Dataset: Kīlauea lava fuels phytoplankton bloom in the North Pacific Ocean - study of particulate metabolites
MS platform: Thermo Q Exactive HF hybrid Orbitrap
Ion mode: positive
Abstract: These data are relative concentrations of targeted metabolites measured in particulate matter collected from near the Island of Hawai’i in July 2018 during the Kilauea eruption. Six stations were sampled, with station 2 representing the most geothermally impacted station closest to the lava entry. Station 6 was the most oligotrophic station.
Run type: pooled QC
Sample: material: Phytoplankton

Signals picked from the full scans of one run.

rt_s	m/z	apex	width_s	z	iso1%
268	159.9650	3.7e4	69	-	-
268	199.1330	3.6e4	36	-	-
268	102.0887	9.9e4	3	-	-
268	214.2549	8.7e4	5	-	-
268	139.1041	3.1e4	3	-	-
269	124.0413	2.0e5	15	-	-
269	101.9797	8.8e4	5	-	-
269	322.1861	6.6e4	3	-	-
269	294.1547	5.3e4	3	-	-
269	280.1754	4.9e4	3	-	-
269	167.1258	4.5e4	3	-	-
269	110.0806	3.6e4	3	-	-
269	109.9596	3.6e4	13	-	-
269	147.0734	3.4e4	3	-	-
269	263.1489	3.1e4	3	-	-
270	120.0238	5.1e5	6	-	-
270	100.0761	4.7e5	12	-	-
270	283.1653	4.1e4	7	-	-
270	503.3066	1.0e5	3	-	-
270	525.2884	6.1e4	3	-	-
271	111.9847	1.7e5	395	-	-
272	247.1667	3.2e4	29	-	-
272	110.5222	3.7e5	15	-	-
272	99.0141	5.4e4	4	-	-
272	94.5462	1.5e5	7	-	-
272	119.0858	4.1e4	18	-	-
273	249.1536	1.8e5	3	1	18
273	232.1270	7.0e4	3	-	-
273	257.8886	3.2e4	16	-	-
273	128.9509	3.9e5	11	-	-
273	170.4693	6.3e4	62	-	-
275	534.3123	1.1e5	3	-	-
275	111.5220	5.9e4	7	-	-
276	121.9664	3.4e5	35	-	-
276	110.0549	3.3e4	154	-	-
276	94.5460	1.4e5	6	-	-
276	340.2595	4.6e4	3	-	-
276	217.1070	3.1e4	18	-	-
277	381.1374	7.6e4	3	-	-
277	344.2543	3.3e4	2	-	-
277	120.0238	4.6e5	4	-	-
277	99.0141	5.9e4	3	-	-
277	144.8904	5.2e4	7	-	-
277	330.2035	3.6e4	6	-	-
278	185.1170	3.2e4	20	-	-
279	123.0489	3.7e5	15	-	-
279	95.0444	2.2e5	15	-	-
279	111.5222	7.7e4	22	-	-
280	102.0917	1.0e5	5	-	-
280	99.0140	5.7e4	5	-	-
280	228.2321	3.5e4	28	-	-
281	100.0762	5.4e5	25	-	-
281	120.0238	4.7e5	3	-	-
281	315.0954	3.4e4	29	-	-
281	189.0647	3.1e4	15	-	-
281	94.5461	1.2e5	9	-	-
281	127.9669	4.6e4	182	-	-
281	123.5506	3.5e4	22	-	-
282	193.1021	6.1e4	3	-	-
282	157.1224	3.3e4	12	-	-
283	124.0415	2.1e5	5	-	-
283	95.0444	2.0e5	4	-	-
283	120.0238	4.3e5	2	-	-
284	110.5222	4.7e5	21	-	-
284	102.0917	1.0e5	3	-	-
284	215.1276	3.8e4	2	-	-
284	195.0507	3.1e4	5	-	-
285	197.1173	1.1e5	4	-	-
285	119.0857	4.1e4	10	-	-
285	329.0397	3.9e4	16	-	-
286	94.5464	1.4e5	6	-	-
286	166.9908	5.2e4	13	-	-
286	165.0708	3.3e4	7	-	-
286	506.3000	1.2e5	2	-	-
286	274.0895	3.9e4	16	-	-
287	564.3594	5.2e5	3	1	30
287	539.3793	1.5e5	3	-	-
287	102.0914	1.0e5	4	-	-
287	547.3327	5.2e4	3	-	-
287	312.9430	3.8e4	167	-	-
287	569.3145	3.4e4	2	-	-
287	112.5200	3.3e4	5	-	-
287	324.8431	3.2e4	19	-	-
288	128.9509	4.0e5	112	-	-
288	340.0720	3.6e4	109	-	-
288	192.9764	3.2e4	109	-	-
288	166.0801	2.7e5	5	-	-
288	247.1743	3.4e4	3	-	-
289	229.1638	9.2e4	6	-	-
289	199.1330	4.5e4	5	-	-
289	214.9011	3.6e4	16	-	-
289	135.1169	3.5e4	11	-	-
289	171.1380	3.4e4	18	-	-
289	167.1274	3.2e4	7	-	-
289	303.1780	4.7e4	2	-	-
290	214.2569	5.1e4	11	-	-
291	200.9917	7.5e4	106	-	-
291	194.0097	3.2e4	12	-	-
291	578.3389	1.0e5	4	-	-
291	101.9801	8.0e4	9	-	-
291	213.9252	7.2e4	9	-	-
291	214.2524	6.8e4	7	-	-
291	144.8903	6.7e4	8	-	-
291	145.0731	6.5e4	7	-	-
291	166.8994	3.3e4	7	-	-
291	100.0333	3.2e4	7	-	-
291	147.0742	3.0e4	4	-	-
292	94.5460	1.6e5	8	-	-
293	112.0508	3.2e4	7	-	-
293	307.9107	3.1e4	5	-	-
293	318.1876	8.6e4	2	-	-
293	198.0012	3.4e4	21	-	-
294	597.4213	4.4e5	3	1	28
294	309.9080	3.6e4	38	-	-
294	124.0415	2.0e5	11	1	14
294	296.9710	1.0e5	239	-	-
294	145.0755	4.3e4	8	-	-
294	326.8399	3.9e4	30	-	-
294	130.0864	3.3e4	74	-	-
294	276.9890	3.2e4	6	-	-
295	104.0307	3.8e5	52	-	-
295	120.0238	3.8e5	5	-	-
295	548.2721	2.4e5	3	1	29
295	279.2067	5.8e4	3	-	-
295	157.1224	3.1e4	9	-	-
295	134.0899	3.8e5	2	-	-
295	102.0917	1.1e5	9	-	-
295	212.1647	7.7e4	3	-	-
295	103.5323	3.4e4	33	-	-
296	123.0489	4.8e5	17	-	-
296	98.9846	7.0e4	11	-	-
296	123.5507	3.8e4	33	-	-
297	122.0889	1.3e5	4	-	-
297	152.0712	5.3e4	5	-	-
297	226.1598	5.2e4	3	-	-
298	306.0810	4.8e5	4	1	23
298	265.0545	3.9e5	3	1	21
298	301.1021	2.5e5	3	1	20
298	151.0915	2.2e5	4	-	-
298	296.0522	2.0e5	5	1	25
298	160.0600	1.9e5	3	2	21
298	163.5792	1.5e5	3	-	-
298	342.1287	1.1e5	3	1	38
298	317.0746	1.1e5	3	-	-
298	292.0920	8.1e4	4	-	-
298	132.0778	8.0e4	3	-	-
298	333.1185	7.8e4	3	-	-
298	440.1704	7.8e4	3	-	-
298	198.1286	7.2e4	5	-	-
298	277.0557	6.8e4	3	-	-
298	171.0649	6.4e4	3	-	-
298	390.0335	6.3e4	3	-	-
298	380.0247	6.2e4	3	-	-
298	441.1757	6.0e4	2	-	-
298	280.0746	5.9e4	3	-	-
298	285.1245	5.8e4	4	-	-
298	143.0659	5.8e4	4	-	-
298	358.0427	5.3e4	3	-	-
298	139.5467	5.3e4	3	-	-
298	328.0628	4.8e4	3	-	-
298	310.1025	4.6e4	3	-	-
298	290.1034	4.4e4	3	-	-
298	203.0839	3.9e4	2	-	-
298	281.0267	3.6e4	3	-	-
298	305.1068	3.4e4	3	-	-
298	137.1122	3.2e4	3	-	-
298	264.0478	3.1e4	2	-	-
298	150.5516	8.1e4	4	-	-
298	150.0852	4.4e4	3	-	-
298	119.0857	3.8e4	14	-	-
298	300.0957	3.5e4	3	-	-
298	159.0409	3.5e4	3	-	-
298	283.0650	3.5e4	4	-	-
298	380.0043	3.3e4	3	-	-
299	99.0141	6.8e4	5	-	-
299	214.2554	4.9e4	4	-	-
299	145.0741	4.7e4	4	-	-
299	123.0967	3.5e4	3	-	-
299	244.0237	3.4e4	24	-	-
299	120.0238	3.5e5	4	-	-
299	202.1435	3.2e4	22	-	-
300	595.4056	1.0e5	2	-	-
300	313.1546	6.0e4	2	-	-
301	100.0762	4.5e5	8	-	-
301	110.5222	4.2e5	9	-	-
301	608.3856	2.3e5	4	1	30
301	104.1074	3.6e4	62	-	-
301	94.5460	1.4e5	13	-	-
301	550.3258	1.0e5	2	-	-
302	95.0444	2.1e5	32	-	-
302	153.0547	3.2e4	32	-	-
303	124.0412	1.9e5	4	-	-
303	239.1278	3.2e4	9	-	-
304	99.0140	5.0e4	6	-	-
304	143.0482	6.9e4	29	-	-
304	309.2271	3.8e4	5	-	-
305	622.3645	6.8e4	2	-	-
306	112.0183	2.8e5	89	-	-
306	124.0416	2.0e5	4	-	-
306	102.0917	1.0e5	10	-	-
306	101.9799	9.3e4	3	-	-
306	213.9246	7.1e4	6	-	-
306	267.9177	5.1e4	51	-	-
306	166.8996	4.0e4	6	-	-
306	138.9320	3.3e4	5	-	-
306	109.9598	3.1e4	5	-	-
307	249.1535	4.2e4	2	-	-
307	100.0762	4.9e5	65	-	-
307	94.5461	1.5e5	4	-	-
307	214.2558	5.5e4	2	-	-
307	145.0752	3.9e4	2	-	-
307	274.0897	3.5e4	20	-	-
307	372.0632	3.1e4	19	-	-
308	245.1385	1.6e5	3	-	-
308	227.1278	7.8e4	3	-	-
308	285.1308	4.4e4	2	-	-
308	280.1754	5.4e4	3	-	-
308	315.0955	3.7e4	11	-	-
308	302.9142	3.2e4	22	-	-
308	179.1260	3.1e4	25	-	-
309	123.0555	3.3e4	22	-	-
309	195.0814	2.3e5	5	1	13
309	268.0856	1.4e5	3	-	-
309	155.0597	1.1e5	4	-	-
309	171.1017	8.1e4	5	-	-
309	189.1123	7.8e4	4	-	-
309	211.0943	4.4e4	3	-	-
309	284.0578	4.2e4	3	-	-
309	179.1067	3.5e4	40	-	-
310	120.0238	3.6e5	5	-	-
310	309.1122	1.3e5	3	-	-
310	175.5730	9.4e4	3	-	-
310	221.0597	5.5e4	4	-	-
310	252.1086	3.6e4	5	-	-
310	135.1017	3.4e4	24	-	-
310	189.0647	3.2e4	15	-	-
310	318.1912	3.8e4	17	-	-
310	117.9548	3.8e4	108	-	-
310	146.9614	3.2e4	12	-	-
311	119.0857	4.0e4	10	-	-
311	348.9325	3.8e4	9	-	-
311	94.5461	1.6e5	7	-	-
311	471.3541	3.2e4	3	-	-
312	390.2486	3.3e4	6	-	-
312	135.1169	3.1e4	21	-	-
313	652.4118	9.6e4	3	1	42
313	335.2227	5.0e4	4	-	-
313	326.7095	4.8e4	2	-	-
313	95.5460	3.2e4	4	-	-
314	551.3796	4.8e4	2	-	-
314	594.3516	7.0e4	2	-	-
314	144.8904	4.4e4	3	-	-
314	166.8993	3.9e4	3	-	-
314	109.9597	3.4e4	3	-	-
315	102.0916	9.8e4	4	-	-
315	334.1860	3.4e4	11	-	-
316	110.5222	4.5e5	6	-	-
316	161.0962	3.0e4	34	-	-
316	199.9966	3.9e4	3	-	-
317	131.9744	2.3e5	48	-	-
318	111.5222	7.1e4	20	-	-
318	418.1764	6.5e4	6	-	-
318	249.1850	3.0e4	22	-	-
318	252.0908	4.2e4	6	-	-
318	165.0708	4.1e4	23	-	-
318	157.0860	3.8e4	32	-	-
319	202.1438	9.7e4	4	-	-
319	90.5075	4.1e4	101	-	-
319	156.1384	4.0e4	3	-	-
319	170.9808	3.5e4	21	-	-
319	184.1333	1.3e5	3	-	-
320	124.0414	1.8e5	14	1	15
320	181.1223	4.9e4	9	-	-
320	110.0549	3.0e4	14	-	-
320	183.0338	3.0e4	8	-	-
321	94.5460	1.6e5	9	-	-
321	138.0550	3.0e4	7	-	-
321	95.0496	6.6e5	4	-	-
321	149.0598	3.5e5	3	1	9
321	233.0786	1.7e5	3	-	-
321	211.0966	1.1e5	4	-	-
321	102.0917	9.1e4	4	-	-
321	105.0339	6.0e4	5	-	-
321	150.0852	4.9e4	4	-	-
322	110.5222	5.2e5	9	-	-
322	157.1224	3.5e4	20	-	-
322	357.2360	8.0e4	3	-	-
322	348.7223	4.7e4	2	-	-
323	99.0141	4.5e4	6	-	-
323	121.9664	1.4e5	41	-	-
324	144.8901	4.9e4	8	-	-
324	145.0736	4.4e4	11	-	-
324	167.1256	3.7e4	10	-	-
324	138.9313	3.2e4	7	-	-
324	317.1498	6.5e4	3	-	-
324	463.2299	6.2e4	2	-	-
324	119.0856	3.2e4	7	-	-
325	94.5460	1.5e5	6	-	-
325	102.0880	8.8e4	10	-	-
325	167.9820	5.5e4	206	-	-
325	638.3776	4.5e4	2	-	-
325	99.0141	3.9e4	5	-	-
325	210.1126	3.6e4	111	-	-
325	110.0807	3.4e4	7	-	-
326	151.0915	1.4e5	4	-	-
326	95.0496	5.9e5	3	-	-
326	166.8991	4.0e4	8	-	-
326	109.9595	4.0e4	7	-	-
327	191.1643	3.9e4	5	-	-
327	101.7686	3.4e4	5	-	-
327	213.2827	3.1e4	5	-	-
327	147.0663	4.6e4	3	-	-
327	281.1748	1.2e5	3	-	-
327	364.2253	4.5e4	3	-	-
327	213.1475	3.9e4	12	-	-
328	120.0238	2.8e5	8	-	-
328	316.1757	2.1e5	3	1	13
328	344.2070	1.3e5	3	1	21
328	119.0857	4.0e4	4	-	-
329	340.0720	3.4e4	37	-	-
329	229.1435	3.1e4	2	-	-
329	146.0601	3.7e4	4	-	-
329	188.1646	3.1e4	2	-	-
329	110.5222	5.1e5	5	-	-
329	95.0444	2.3e5	17	-	-
329	111.0920	8.0e4	7	-	-
329	299.1618	7.9e4	3	-	-
329	110.0549	3.1e4	41	-	-
329	179.0141	3.1e4	4	-	-
330	123.5504	4.3e4	10	-	-
330	433.0294	3.2e4	16	-	-
331	124.0415	1.6e5	6	-	-
332	110.5222	4.5e5	4	-	-
333	585.4002	1.5e5	3	-	-
333	98.9951	1.1e5	417	-	-
333	102.0917	1.0e5	11	-	-
333	143.0483	5.2e4	11	-	-
333	330.1876	4.7e4	2	-	-
334	116.0022	2.6e5	162	-	-
334	186.0271	3.2e4	37	-	-
334	114.0916	4.2e5	220	-	-
334	193.1274	6.7e4	3	-	-
334	148.1059	5.8e4	5	-	-
334	230.0846	3.1e4	3	-	-
335	119.0856	3.5e4	10	-	-
335	95.0497	6.5e5	25	-	-
335	120.0238	2.5e5	2	-	-
335	348.9326	3.6e4	62	-	-
336	124.0414	1.6e5	10	-	-
336	386.2385	5.6e4	2	-	-
336	145.0732	4.5e4	13	-	-
336	167.1271	3.7e4	5	-	-
336	110.0805	3.3e4	12	-	-
336	139.1042	3.1e4	3	-	-
337	110.5222	4.7e5	5	-	-
337	214.2565	4.3e4	7	-	-
337	198.1853	3.1e4	53	-	-
337	95.0444	2.0e5	7	-	-
337	339.1580	1.0e5	3	-	-
337	340.1639	5.2e4	3	-	-
337	327.2005	4.0e4	15	-	-
338	296.1410	4.6e4	2	-	-
338	109.9595	3.4e4	3	-	-
338	138.0550	3.4e4	22	-	-
338	228.2322	3.3e4	38	-	-
338	217.9541	3.1e4	57	-	-
338	102.1282	1.1e5	583	-	-
338	102.0880	9.4e4	7	-	-
338	111.5222	6.0e4	5	-	-
338	99.5127	3.0e4	9	-	-
339	182.1540	3.6e4	2	-	-
339	401.2621	4.1e4	3	-	-
339	151.0053	3.5e4	19	-	-
339	181.0902	3.1e4	6	-	-
340	302.9142	3.1e4	29	-	-
340	249.0953	1.6e5	3	-	-
340	243.0878	6.6e4	2	-	-
340	119.0857	3.7e4	8	-	-
340	236.9854	3.1e4	40	-	-
341	94.5459	1.6e5	16	-	-
341	102.0917	1.0e5	9	-	-
341	102.0895	7.9e4	3	-	-
341	214.2571	4.8e4	2	-	-
341	839.5362	4.4e4	2	-	-
341	255.2181	1.2e5	3	-	-
341	101.9799	1.2e5	5	-	-
341	213.9250	6.9e4	5	-	-
341	144.8902	4.9e4	6	-	-
341	166.8991	4.5e4	6	-	-
341	138.9317	3.9e4	3	-	-
341	109.9596	3.9e4	5	-	-
341	122.4759	3.7e4	3	-	-
341	199.9967	3.6e4	7	-	-
341	167.1249	3.2e4	8	-	-
342	453.3436	4.5e4	3	-	-
342	175.0359	3.4e4	3	-	-
343	94.5460	1.5e5	6	-	-
343	99.0142	4.4e4	6	-	-
343	197.0203	4.2e4	28	-	-
343	274.0896	4.2e4	17	-	-
